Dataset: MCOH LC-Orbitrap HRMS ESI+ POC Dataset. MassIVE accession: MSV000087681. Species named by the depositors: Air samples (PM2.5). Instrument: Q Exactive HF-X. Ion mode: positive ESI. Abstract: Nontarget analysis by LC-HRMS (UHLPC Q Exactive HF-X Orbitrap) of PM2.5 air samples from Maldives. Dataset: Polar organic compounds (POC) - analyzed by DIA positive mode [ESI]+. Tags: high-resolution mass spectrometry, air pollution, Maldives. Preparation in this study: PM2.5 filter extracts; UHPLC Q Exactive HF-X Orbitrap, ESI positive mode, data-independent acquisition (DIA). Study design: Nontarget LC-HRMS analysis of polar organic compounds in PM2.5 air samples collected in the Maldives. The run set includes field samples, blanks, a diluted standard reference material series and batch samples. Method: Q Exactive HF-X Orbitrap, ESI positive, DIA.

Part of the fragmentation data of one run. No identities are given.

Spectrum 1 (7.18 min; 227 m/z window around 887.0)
m/z 164.9207  999, 112.8958  715, 180.8945  403, 114.8930  309, 96.9252  277, 91.0627  261, 599.4038  242, 210.1490  239, 115.0391  233, 85.0352  224, 127.0392  215, 80.9553  202, 101.0621  201, 167.0556  197, 100.1155  192, 73.0468  184, 111.0440  182, 196.8689  181, 137.0596  180, 227.1756  173, 95.0535  172, 75.0465  171, 129.0548  168, 99.0476  168, 164.9302  166, 139.9149  162, 299.0617  161, 125.0598  159, 142.9388  155, 249.1577  151, 153.0547  150, 83.0568  144, 126.0552  140, 123.0443  135, 98.9223  135, 154.0864  135.

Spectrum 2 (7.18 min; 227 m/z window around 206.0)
m/z 100.1155  999, 55.0546  159, 59.0607  124, 111.0442  79, 83.0931  76, 101.1178  56, 95.0535  46, 91.0595  43, 55.0182  42, 100.0428  40, 79.0591  40.

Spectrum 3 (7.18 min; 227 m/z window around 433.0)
m/z 55.0546  999, 227.1756  981, 100.1156  866, 59.0607  801, 249.1575  522, 210.1491  512, 395.2155  331, 91.0595  313, 133.0860  243, 83.0931  241, 55.0182  241, 89.0658  239, 95.0536  232, 79.0591  230, 111.0442  218, 83.0567  208, 228.1596  188, 337.2122  179, 67.0544  147, 182.1542  144, 82.0727  138, 65.0388  136, 81.0773  134, 115.0543  132, 53.0390  127, 105.0712  126, 57.0702  124, 172.1156  124, 228.1791  120, 100.0792  111, 343.3069  111, 69.0337  101, 115.0391  98, 87.0501  96, 99.0476  94, 96.0852  94.

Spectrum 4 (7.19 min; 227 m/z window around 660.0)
m/z 599.4014  999, 182.1541  568, 621.3834  554, 100.1155  414, 600.4048  334, 622.3868  187, 111.0441  164, 83.0931  114, 55.0546  113, 210.1490  107, 100.0792  100, 128.0707  92, 581.3911  83, 601.4078  73, 183.1575  66, 249.1574  48, 623.3893  42, 59.0607  41.

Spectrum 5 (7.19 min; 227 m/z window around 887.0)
m/z 164.9208  999, 112.8958  772, 180.8946  452, 114.8933  325, 115.0391  310, 96.9252  310, 91.0626  281, 599.4045  263, 85.0353  262, 80.9553  253, 111.0441  245, 210.1493  233, 249.1577  233, 142.9386  229, 95.0535  225, 227.1759  211, 137.0600  190, 99.0476  187, 139.9149  173, 87.0500  171, 73.0469  169, 125.0598  166, 167.0557  165, 129.0546  165, 196.8685  161, 83.0567  158, 285.0096  157, 127.0390  157, 153.0547  154, 145.0497  147, 164.9300  146, 97.0318  146, 101.0621  146, 100.1156  146, 123.0443  142, 299.0615  141.

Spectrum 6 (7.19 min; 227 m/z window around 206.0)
m/z 100.1155  999, 55.0546  150, 59.0607  117, 83.0931  70, 111.0441  61, 101.1178  59, 95.0535  43, 100.0427  40.

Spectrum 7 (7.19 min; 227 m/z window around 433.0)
m/z 227.1755  999, 55.0546  936, 59.0607  831, 100.1155  815, 249.1575  589, 210.1490  466, 395.2153  346, 91.0595  335, 133.0860  260, 55.0182  246, 89.0658  243, 83.0931  239, 95.0535  223, 79.0591  223, 111.0442  217, 83.0567  194, 228.1598  178, 337.2122  170, 115.0543  155, 67.0544  150, 182.1542  137, 53.0390  135, 228.1793  133, 172.1156  130, 57.0702  126, 65.0388  120, 82.0726  119, 105.0712  116, 100.0792  115, 81.0773  115, 343.3069  115, 115.0391  107, 96.0852  101, 69.0336  98, 103.0566  94, 75.0464  91.

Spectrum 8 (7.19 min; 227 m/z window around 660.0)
m/z 599.4013  999, 182.1541  623, 621.3833  582, 100.1155  471, 600.4047  344, 622.3866  203, 111.0441  177, 55.0546  137, 83.0931  134, 100.0791  123, 210.1490  123, 128.0706  101, 581.3910  81, 601.4076  70, 183.1575  67, 249.1574  56, 59.0607  54, 112.0757  53, 623.3894  46, 140.0707  41, 637.3566  40.

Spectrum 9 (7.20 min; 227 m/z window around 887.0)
m/z 164.9207  999, 112.8958  808, 180.8945  463, 99.0475  283, 114.8931  282, 96.9252  274, 111.0442  233, 85.0353  233, 299.0618  227, 599.3995  224, 115.0391  216, 210.1487  209, 125.0600  200, 227.1759  200, 249.1574  198, 91.0626  189, 196.8682  183, 100.1156  183, 95.0536  178, 80.9553  169, 167.0556  164, 142.9387  161, 89.0658  158, 167.0703  157, 121.0650  149, 137.0597  139, 151.0392  139, 70.0652  137, 127.0390  137, 113.0598  135, 153.0545  134, 109.0649  133, 72.0808  129, 81.0409  128, 832.2396  127, 126.0550  127.

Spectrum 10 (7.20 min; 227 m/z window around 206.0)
m/z 100.1155  999, 55.0546  149, 59.0606  134, 83.0931  76, 101.1178  65, 111.0441  54, 95.0535  47, 79.0590  40.

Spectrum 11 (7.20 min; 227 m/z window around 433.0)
m/z 227.1755  999, 55.0546  919, 59.0607  842, 100.1155  815, 249.1574  571, 210.1490  501, 395.2154  361, 91.0595  335, 55.0182  249, 133.0860  245, 79.0591  235, 95.0535  231, 83.0931  230, 89.0658  230, 111.0441  216, 83.0567  197, 228.1595  180, 337.2120  168, 67.0544  157, 182.1541  141, 115.0543  141, 228.1790  139, 81.0773  138, 53.0390  136, 82.0726  129, 65.0388  128, 100.0792  125, 172.1156  118, 105.0712  114, 87.0500  114, 343.3069  113, 115.0391  113, 57.0702  111, 177.1123  103, 110.0601  102, 96.0852  102.

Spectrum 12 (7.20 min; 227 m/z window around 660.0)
m/z 599.4014  999, 182.1541  634, 621.3834  574, 100.1155  512, 600.4048  343, 622.3868  197, 111.0441  183, 83.0931  139, 55.0546  139, 210.1490  133, 100.0791  126, 128.0706  104, 581.3910  91, 183.1574  79, 601.4075  73, 249.1574  70, 59.0607  54, 112.0757  52, 140.0707  48.
